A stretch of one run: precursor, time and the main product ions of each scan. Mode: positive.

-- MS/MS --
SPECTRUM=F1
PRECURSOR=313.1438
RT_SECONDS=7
149.0229:1.00
91.0547:0.47
313.1454:0.37
205.0840:0.18
167.0307:0.08
296.1777:0.08
239.0714:0.05
65.0398:0.05
307.9642:0.04
296.1972:0.04
271.1270:0.04
254.1776:0.04
59.0625:0.03
212.1056:0.03
288.9156:0.03
255.1750:0.02
254.1188:0.02
254.1458:0.02
121.0290:0.02
204.9066:0.02
105.0026:0.02

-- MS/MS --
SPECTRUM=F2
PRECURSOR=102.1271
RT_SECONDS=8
60.0427:1.00
60.0789:0.24
60.0918:0.04

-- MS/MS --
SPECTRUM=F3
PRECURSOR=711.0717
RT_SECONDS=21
338.0509:1.00
336.0534:0.53
444.0569:0.40
340.0475:0.37
446.0536:0.28
499.0569:0.20
497.0602:0.19
285.0469:0.18
391.0528:0.16
711.0692:0.15
177.0428:0.15
283.0499:0.12
179.0399:0.10
442.0597:0.10
393.0502:0.08
389.0563:0.06
658.0668:0.05
287.0437:0.04
605.0639:0.04
495.0624:0.03
552.0608:0.03
551.0635:0.02

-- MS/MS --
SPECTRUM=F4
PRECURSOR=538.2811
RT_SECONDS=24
538.2751:1.00
334.8928:0.93
136.9394:0.85
236.9152:0.83
234.9158:0.75
292.8760:0.49
316.9206:0.33
332.8940:0.33
300.9443:0.25
218.9440:0.24
138.9369:0.23
268.8287:0.23
398.9220:0.22
433.2233:0.21
112.8948:0.20
520.2685:0.18
432.8680:0.18
193.9972:0.15
502.2627:0.13
276.8986:0.12
284.8034:0.10
456.8825:0.10

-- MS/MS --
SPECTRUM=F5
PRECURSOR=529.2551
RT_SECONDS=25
469.2315:1.00
485.2048:0.35
529.2527:0.13
234.9156:0.13
332.8939:0.13
136.9390:0.12
447.2518:0.04
430.8717:0.03

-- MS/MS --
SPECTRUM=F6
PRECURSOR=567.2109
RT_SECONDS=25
485.2063:1.00
567.2078:0.20
469.2320:0.14
545.2274:0.04

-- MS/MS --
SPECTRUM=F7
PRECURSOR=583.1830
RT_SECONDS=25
485.2050:1.00
583.1806:0.42
567.2068:0.17
469.2330:0.08
136.9391:0.03
297.1208:0.03
545.2224:0.03
482.9187:0.03

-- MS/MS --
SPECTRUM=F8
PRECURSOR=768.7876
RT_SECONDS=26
292.8756:1.00
570.8301:0.74
485.2030:0.55
472.8509:0.43
294.8737:0.42
490.8310:0.41
234.9139:0.41
612.8497:0.38
669.3799:0.37
514.8740:0.32
668.8090:0.32
583.1844:0.31
332.8935:0.31
316.9209:0.28
136.9409:0.27
588.8024:0.25
392.9054:0.24
334.8928:0.22
218.9430:0.21
512.8679:0.21
318.9179:0.20
670.8188:0.20

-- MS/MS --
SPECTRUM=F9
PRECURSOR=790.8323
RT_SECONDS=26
790.8298:1.00
496.9019:0.85
316.9198:0.76
610.8494:0.68
692.8539:0.53
332.8938:0.53
594.8772:0.50
512.8729:0.45
414.8936:0.42
234.9157:0.39
292.8747:0.38
392.9093:0.33
588.8095:0.32
218.9424:0.32
294.8743:0.30
136.9391:0.30
485.2081:0.29
472.8520:0.25
668.7964:0.25
670.8214:0.24
583.2426:0.24
731.2158:0.22

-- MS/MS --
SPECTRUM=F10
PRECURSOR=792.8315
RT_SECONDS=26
316.9212:1.00
594.8794:0.69
512.8707:0.49
496.9002:0.48
692.8531:0.41
332.8891:0.40
234.9151:0.36
790.8240:0.29
612.8538:0.28
610.8550:0.28
398.9265:0.27
318.9166:0.27
790.8557:0.26
414.8900:0.26
792.8389:0.24
218.9408:0.19
596.8751:0.19
768.7741:0.16
334.8951:0.16
572.8206:0.16
632.9106:0.15
594.9088:0.14

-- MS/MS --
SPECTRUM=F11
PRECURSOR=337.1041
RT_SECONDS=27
319.0957:1.00
337.1051:0.85
138.9380:0.29
274.9087:0.14
136.9413:0.12
220.9390:0.11
295.0130:0.10
236.9101:0.10
318.9192:0.09
140.9362:0.07
176.9415:0.06
160.9048:0.05
178.8730:0.05
319.1983:0.05
192.9041:0.04
165.0908:0.04
94.9277:0.04
319.2392:0.04
319.0559:0.04
238.9059:0.03
220.9662:0.03
218.9439:0.03

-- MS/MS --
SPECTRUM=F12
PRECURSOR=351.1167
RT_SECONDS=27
337.1074:1.00
319.0939:0.75
176.8724:0.17
337.2523:0.17
252.9188:0.12
136.9357:0.10
319.2395:0.10
236.9167:0.09
337.0520:0.09
295.0111:0.08
268.9942:0.08
112.8953:0.08
178.8739:0.05
136.9574:0.04
268.8229:0.04
209.1337:0.03
186.9950:0.03
185.1276:0.03
163.9895:0.03
295.1796:0.02
287.1983:0.02

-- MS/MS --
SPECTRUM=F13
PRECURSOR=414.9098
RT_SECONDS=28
136.9392:1.00
316.9200:0.76
389.2534:0.69
389.1585:0.53
389.1911:0.52
218.9409:0.49
234.9162:0.27
351.0995:0.27
389.1002:0.22
335.2395:0.15
337.1007:0.10
414.9053:0.09
332.8894:0.09
389.0685:0.08
166.9514:0.06
307.1748:0.06
317.0526:0.05
388.4611:0.05
353.2409:0.05
317.2307:0.04
306.0812:0.04
160.9027:0.04

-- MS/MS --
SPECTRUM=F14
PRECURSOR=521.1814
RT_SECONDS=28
521.1837:1.00
355.2643:0.41
453.2583:0.38
112.8955:0.24
483.1982:0.16
373.2771:0.11
453.2292:0.09
513.2765:0.09
234.9178:0.06
400.9427:0.06
160.8983:0.05
512.9971:0.05
184.0863:0.04
136.9384:0.03
176.8743:0.03
513.3417:0.03
213.1626:0.03
449.9671:0.03
426.9937:0.03
287.1111:0.02
485.2004:0.02

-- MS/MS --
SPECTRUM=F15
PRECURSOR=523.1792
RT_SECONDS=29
521.3067:1.00
425.1372:0.30
521.1826:0.21
523.1804:0.15
521.3456:0.07
114.8942:0.06
453.2457:0.05
355.2602:0.04
355.2717:0.03
521.1288:0.02
487.1994:0.02

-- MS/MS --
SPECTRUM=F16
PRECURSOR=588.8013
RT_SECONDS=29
521.3094:1.00
425.1369:0.53
523.3058:0.34
523.1785:0.23
521.1862:0.18
355.2634:0.11
523.2725:0.10
453.2454:0.10
523.2079:0.09
523.1089:0.08
485.2086:0.06
521.2829:0.06
529.1790:0.05
423.1759:0.04
409.1831:0.04
521.2075:0.03
176.8756:0.03
441.1237:0.03
392.9079:0.03
390.9827:0.03
334.9241:0.03
267.1559:0.02

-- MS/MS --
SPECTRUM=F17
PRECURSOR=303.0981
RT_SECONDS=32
303.0985:1.00
266.1480:0.59
163.0756:0.52
239.1428:0.28
221.0031:0.27
266.1648:0.22
138.9454:0.16
138.9384:0.05

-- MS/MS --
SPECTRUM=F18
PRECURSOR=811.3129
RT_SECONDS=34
473.2637:1.00
460.2670:0.45
415.2115:0.26
425.1381:0.19
453.1711:0.10
811.3126:0.06
455.1691:0.04
281.1392:0.03

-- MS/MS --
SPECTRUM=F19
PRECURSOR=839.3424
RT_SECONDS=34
453.1670:1.00
425.1348:0.25
839.3389:0.11
473.2633:0.03

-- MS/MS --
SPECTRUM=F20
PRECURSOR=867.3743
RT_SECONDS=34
453.1662:1.00
867.3676:0.23
454.5561:0.15
454.7218:0.08
454.2439:0.05
454.8804:0.05
454.0574:0.05
454.3817:0.05
454.4108:0.05
455.0574:0.04
451.7226:0.03

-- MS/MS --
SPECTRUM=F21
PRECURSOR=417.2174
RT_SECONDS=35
119.0860:1.00
120.0892:0.81
417.2167:0.73
355.2643:0.31
121.0915:0.21
373.2731:0.19
408.3087:0.16
337.2569:0.12
391.2797:0.09
117.0679:0.07
136.0834:0.06
137.0882:0.05
309.2625:0.04
115.0527:0.04
319.2401:0.04
118.0720:0.03
213.1621:0.03
331.0559:0.03
135.0813:0.03
149.0251:0.02
207.1447:0.02
91.0532:0.02

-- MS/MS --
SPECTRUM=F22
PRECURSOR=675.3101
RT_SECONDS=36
579.3516:1.00
437.1915:0.34
502.3192:0.27
558.4233:0.14
453.1644:0.11
475.1491:0.09
541.4048:0.07
415.2202:0.04
502.2706:0.04
519.1840:0.03
675.3086:0.02

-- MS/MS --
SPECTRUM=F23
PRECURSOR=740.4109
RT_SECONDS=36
453.1676:1.00
437.1914:0.70
579.3508:0.66
502.3196:0.22
675.3161:0.12
475.1472:0.07
558.4399:0.06
558.4173:0.05
438.1983:0.04
454.1738:0.03
415.2149:0.03
415.2274:0.03
502.2546:0.03
502.2776:0.02

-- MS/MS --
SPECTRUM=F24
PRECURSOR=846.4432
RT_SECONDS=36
415.2109:1.00
432.2376:0.42
846.4421:0.23
119.0860:0.12
281.1389:0.08
135.0806:0.04

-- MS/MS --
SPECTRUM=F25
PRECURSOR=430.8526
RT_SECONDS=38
415.2129:1.00
133.0653:0.17
418.2204:0.13
119.0831:0.05
281.1387:0.03
279.1228:0.03
297.1397:0.03
415.2859:0.02

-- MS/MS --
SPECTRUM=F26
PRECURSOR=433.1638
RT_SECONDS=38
416.2151:1.00
119.0859:0.64
120.0890:0.37
135.0805:0.27
136.0837:0.15
282.1415:0.11
281.1384:0.06
415.2112:0.05
107.0856:0.04
147.0649:0.03
129.0542:0.02
398.2050:0.02
108.0888:0.02

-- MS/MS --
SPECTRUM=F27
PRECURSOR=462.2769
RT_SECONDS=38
416.2159:1.00
135.0800:0.27
119.0853:0.26
462.2746:0.25
120.0883:0.17
136.0833:0.13
417.2193:0.13
282.1404:0.09
433.2441:0.08
281.1381:0.05

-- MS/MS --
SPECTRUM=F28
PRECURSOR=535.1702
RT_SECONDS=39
453.1667:1.00
516.3316:0.27
514.3182:0.13
535.1669:0.10
437.1906:0.05
514.1896:0.04
462.2721:0.03
416.2199:0.03
415.2122:0.03

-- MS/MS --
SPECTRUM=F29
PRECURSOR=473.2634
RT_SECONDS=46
473.2654:1.00
437.1947:0.63
59.0624:0.35

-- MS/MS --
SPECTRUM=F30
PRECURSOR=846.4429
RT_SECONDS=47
415.2123:1.00
432.2395:0.26
846.4443:0.11
119.0857:0.09
281.1386:0.06
135.0801:0.03

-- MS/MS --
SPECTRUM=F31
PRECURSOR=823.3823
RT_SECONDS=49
437.1945:1.00
823.3805:0.38
616.1783:0.36
409.1757:0.21
455.1689:0.16
453.1679:0.10
454.1710:0.08
557.1647:0.07
676.2344:0.03

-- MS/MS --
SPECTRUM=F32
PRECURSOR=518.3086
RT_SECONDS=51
453.1674:1.00
415.2115:0.18
518.3076:0.10
119.0849:0.09
501.2843:0.09
135.0800:0.03

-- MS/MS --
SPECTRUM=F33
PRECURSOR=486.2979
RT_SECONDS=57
473.2653:1.00
486.2982:0.52
88.1125:0.20
442.2587:0.11
469.3827:0.10
473.1453:0.06
437.2019:0.05
473.3188:0.04
433.3769:0.04
397.2028:0.04
437.1833:0.04
473.1256:0.03
102.1249:0.03
469.2204:0.03
428.2167:0.03
331.1421:0.03
473.3512:0.03

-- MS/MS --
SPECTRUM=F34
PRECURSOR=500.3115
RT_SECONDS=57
486.2991:1.00
473.2653:0.76
500.3120:0.42
483.2396:0.18
486.2565:0.18
483.3566:0.13
102.1289:0.12
469.2536:0.09
473.1670:0.07
175.1335:0.07
486.3507:0.06
473.1455:0.06
359.2640:0.05
399.3337:0.05
119.0879:0.04
441.2009:0.04
86.0972:0.04
223.1676:0.03
59.0502:0.03
437.1945:0.02
141.1384:0.02

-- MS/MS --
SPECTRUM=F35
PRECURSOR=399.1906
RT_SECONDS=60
343.1310:1.00
399.1930:0.67
119.0855:0.26
287.0680:0.21
227.0466:0.10
338.9674:0.06
283.1092:0.05
356.9777:0.05
235.1474:0.04
175.0155:0.04
292.9851:0.04
83.0491:0.03
299.1606:0.03
135.0792:0.03

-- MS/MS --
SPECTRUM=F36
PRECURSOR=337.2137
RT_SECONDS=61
321.2403:1.00
337.2130:0.97
187.1094:0.11
295.1691:0.10
133.0633:0.08
295.1517:0.06
159.1171:0.06
181.0991:0.04
169.0997:0.04
59.0644:0.02

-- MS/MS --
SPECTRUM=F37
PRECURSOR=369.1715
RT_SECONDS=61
327.0789:1.00
337.2119:0.63
344.3180:0.39
321.2410:0.38
173.0959:0.36
133.0643:0.35
219.1034:0.21
233.0370:0.20
158.0705:0.16
352.2406:0.14
153.0697:0.13
145.0985:0.11
344.1240:0.11
278.0980:0.10
344.2274:0.08
193.0674:0.08
229.0942:0.07
194.0718:0.06
175.0144:0.06
57.0737:0.03
215.0277:0.02

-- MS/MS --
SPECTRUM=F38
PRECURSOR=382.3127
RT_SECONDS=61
327.0796:1.00
365.2903:1.00
173.0961:0.55
382.3152:0.46
233.0407:0.23
89.0616:0.21
295.2200:0.21
321.2280:0.16
278.0875:0.15
145.1002:0.15
133.0834:0.14
365.2560:0.12
352.1611:0.11
346.0117:0.11
337.2104:0.11
133.0678:0.10
171.1735:0.08
168.0561:0.08
158.0744:0.08
219.1008:0.07
177.1134:0.06
99.0432:0.06

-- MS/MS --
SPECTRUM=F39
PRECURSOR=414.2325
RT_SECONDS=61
119.0857:1.00
263.1263:0.96
397.2018:0.82
414.2333:0.52
135.0812:0.25
133.0655:0.18
95.0491:0.15
365.2827:0.14
129.0531:0.11
327.0858:0.10
382.3271:0.08
133.1094:0.08
344.2268:0.08
247.1319:0.07
107.0835:0.06
173.0948:0.06
159.1133:0.05
187.1118:0.04
157.0993:0.04
88.1129:0.04
344.3086:0.04
83.0511:0.04

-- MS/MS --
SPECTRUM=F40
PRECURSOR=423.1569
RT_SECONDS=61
263.1281:1.00
423.1560:0.96
397.2001:0.51
414.2411:0.30
414.2253:0.19
346.0206:0.14
350.1006:0.12
365.2897:0.11
133.0638:0.10
327.0858:0.09
337.2195:0.08
414.2762:0.06
406.1725:0.06
119.0829:0.05
247.1353:0.04
135.0778:0.04
145.1002:0.03
135.0878:0.02
133.0826:0.02

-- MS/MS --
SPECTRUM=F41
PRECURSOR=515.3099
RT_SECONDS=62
515.3104:1.00
468.3101:0.73
59.0613:0.25
484.3829:0.22
478.3246:0.17
484.3086:0.16
327.2016:0.16
461.2124:0.09
431.3433:0.09
450.2988:0.07
467.3530:0.06
184.0725:0.04
411.0842:0.04
484.4233:0.04
478.2027:0.04
468.3528:0.03
467.3781:0.03
433.1685:0.03
59.0715:0.03
185.0731:0.02
484.3400:0.02
478.2280:0.02

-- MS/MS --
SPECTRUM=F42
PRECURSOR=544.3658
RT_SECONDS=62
515.3096:1.00
468.3091:0.51
544.3577:0.25
484.1252:0.25
544.3737:0.16
88.1136:0.16
515.3622:0.15
484.3893:0.13
515.1343:0.08
119.0869:0.07
184.0757:0.06
484.3099:0.06
444.1136:0.06
478.3107:0.05
456.2208:0.05
450.2969:0.03
86.1004:0.03
88.0763:0.02

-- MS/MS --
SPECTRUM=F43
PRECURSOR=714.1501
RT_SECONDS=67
568.3400:1.00
184.0732:0.46
672.1450:0.27
714.1520:0.23
550.3273:0.06
610.1419:0.06

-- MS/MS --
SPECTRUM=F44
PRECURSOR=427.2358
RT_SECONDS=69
274.2723:1.00
324.2162:0.26
427.2336:0.25
149.0211:0.22
279.1597:0.15
256.2621:0.12
59.0624:0.10
205.0834:0.07
265.1224:0.05
256.2785:0.04
59.0733:0.04
279.0914:0.03
149.0432:0.02

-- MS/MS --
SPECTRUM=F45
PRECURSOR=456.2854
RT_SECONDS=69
435.1541:1.00
456.2863:0.45
274.2755:0.23
156.1363:0.21
59.0612:0.13
427.2380:0.09
427.1309:0.07
397.1964:0.05
60.0658:0.05
59.0696:0.04
263.1303:0.03

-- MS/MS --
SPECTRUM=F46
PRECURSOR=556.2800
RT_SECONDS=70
532.2781:1.00
540.3054:0.65
556.2753:0.41
481.2302:0.31
520.3403:0.18
473.2033:0.14
497.1969:0.06
104.1072:0.05
371.2297:0.04
184.0750:0.03
544.3400:0.03

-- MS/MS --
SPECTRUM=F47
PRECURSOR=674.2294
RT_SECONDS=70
582.2938:1.00
523.2220:0.29
614.1782:0.20
616.1753:0.09
556.2755:0.04
540.3058:0.04
614.2743:0.04
532.2806:0.04
616.1933:0.03
162.9538:0.02
557.1615:0.02
511.1764:0.02

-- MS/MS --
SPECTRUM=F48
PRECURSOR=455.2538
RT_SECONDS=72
397.2012:1.00
419.1826:0.28
455.2534:0.16
263.1299:0.16
59.0622:0.15
207.0984:0.08
59.0696:0.05
279.0960:0.04
199.1120:0.03
59.0811:0.02

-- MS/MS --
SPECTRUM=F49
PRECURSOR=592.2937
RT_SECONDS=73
590.3209:1.00
531.2467:0.77
566.3212:0.28
507.2475:0.16
592.2943:0.13
407.2532:0.06
533.2535:0.05
385.2746:0.03
558.3024:0.02
146.9815:0.02

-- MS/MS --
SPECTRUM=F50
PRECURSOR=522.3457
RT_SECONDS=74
522.3451:1.00
494.3240:0.74
184.0726:0.67
185.0757:0.16
186.0773:0.11
476.3106:0.10
504.3371:0.05
124.9991:0.04
311.2578:0.02
104.1067:0.01

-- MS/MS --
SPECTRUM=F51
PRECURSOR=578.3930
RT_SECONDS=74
546.3458:1.00
184.0727:0.42
520.3377:0.42
185.0759:0.11
528.3356:0.09
186.0772:0.07
578.3875:0.04
542.3219:0.03
502.3319:0.02

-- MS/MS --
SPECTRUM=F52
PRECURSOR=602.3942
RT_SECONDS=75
544.3389:1.00
184.0728:0.30
520.3389:0.20
546.3464:0.19
602.3909:0.09
526.3296:0.05
528.3320:0.03
578.3854:0.02

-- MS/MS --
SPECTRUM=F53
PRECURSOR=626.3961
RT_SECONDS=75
544.3385:1.00
568.3372:0.37
184.0725:0.24
546.3410:0.08
520.3387:0.08
602.4007:0.07
526.3293:0.06
602.3283:0.03

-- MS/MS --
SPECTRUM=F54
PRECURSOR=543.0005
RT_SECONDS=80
484.2518:1.00
184.0730:0.49
483.2475:0.43
520.3392:0.28
502.3285:0.12
104.1070:0.11
146.9811:0.07
337.2722:0.06
526.3304:0.05
338.2755:0.05
507.2477:0.05
124.9998:0.05

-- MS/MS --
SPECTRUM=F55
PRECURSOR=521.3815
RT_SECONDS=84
184.0730:1.00
503.3323:0.45
185.0759:0.26
104.1077:0.18
124.9993:0.06
105.1105:0.05
519.6782:0.04
338.2762:0.03
86.0973:0.03
496.3395:0.03

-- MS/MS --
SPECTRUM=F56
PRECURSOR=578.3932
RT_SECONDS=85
520.3395:1.00
542.3208:0.24
483.2473:0.21
184.0721:0.13
578.3922:0.08
502.3271:0.06
451.1625:0.03
561.2737:0.02

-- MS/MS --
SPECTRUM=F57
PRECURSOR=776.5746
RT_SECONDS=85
776.5723:1.00
520.3374:0.28
591.3573:0.14
133.0850:0.04
184.0720:0.03
177.1113:0.02
759.5410:0.02
578.3905:0.02
502.3263:0.02
716.2787:0.01
518.3195:0.01
89.0599:0.01
221.1375:0.01
774.0856:0.01
547.3303:0.01
309.1897:0.01
353.2155:0.01

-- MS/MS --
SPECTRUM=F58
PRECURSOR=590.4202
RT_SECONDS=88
502.2920:1.00
590.4269:0.59
361.2738:0.32
573.4012:0.18
484.2819:0.18
531.2451:0.12
502.3405:0.09
330.2802:0.05
291.2295:0.04
133.0860:0.03
247.2048:0.03
447.2561:0.03
287.2371:0.03
443.2735:0.03

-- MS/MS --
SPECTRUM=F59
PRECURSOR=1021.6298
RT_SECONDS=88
520.3385:1.00
1021.6249:0.55
544.3387:0.29
590.4257:0.15
496.3385:0.07
502.3350:0.06
590.3251:0.05
526.3439:0.04
184.0735:0.04
531.2502:0.04
519.3260:0.03
518.3196:0.03
573.4003:0.03
542.3214:0.03
502.2896:0.02

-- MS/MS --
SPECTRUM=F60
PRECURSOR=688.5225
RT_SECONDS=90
688.5210:1.00
570.3552:0.19
503.3061:0.18
184.0729:0.08
133.0851:0.05
177.1113:0.03
671.4933:0.02
552.3455:0.02
89.0601:0.01
459.2798:0.01
221.1379:0.01
415.2546:0.01
671.3182:0.01
265.1642:0.01

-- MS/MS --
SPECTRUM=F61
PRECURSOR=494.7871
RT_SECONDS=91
184.0726:1.00
478.3335:0.23
124.9997:0.09
476.3222:0.09
435.2481:0.08
104.1078:0.07
283.2708:0.07
86.0998:0.06
60.0845:0.05
492.7563:0.04
184.0929:0.03

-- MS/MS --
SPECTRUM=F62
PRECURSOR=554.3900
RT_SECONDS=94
496.3394:1.00
534.2941:0.58
184.0729:0.17
518.3221:0.16
459.2476:0.13
475.2221:0.12
554.3925:0.10
478.3312:0.05
104.1070:0.02

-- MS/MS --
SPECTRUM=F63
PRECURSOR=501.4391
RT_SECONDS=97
482.3394:1.00
497.3422:0.94
184.0721:0.81
186.0757:0.64
185.0761:0.52
479.3387:0.47
187.0803:0.45
314.2773:0.28
316.2826:0.18
483.3407:0.17
442.2692:0.17
480.3490:0.16
188.0785:0.15
442.2873:0.11
479.3216:0.09
104.1080:0.08
483.3542:0.08
315.2776:0.07
313.2766:0.06
497.3141:0.05
497.3655:0.05
480.3258:0.05

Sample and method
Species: Mus musculus
Run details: treatment: maternal Mediterranean high-fat diet, no BPA; time: 10 months; material: plasma
Title: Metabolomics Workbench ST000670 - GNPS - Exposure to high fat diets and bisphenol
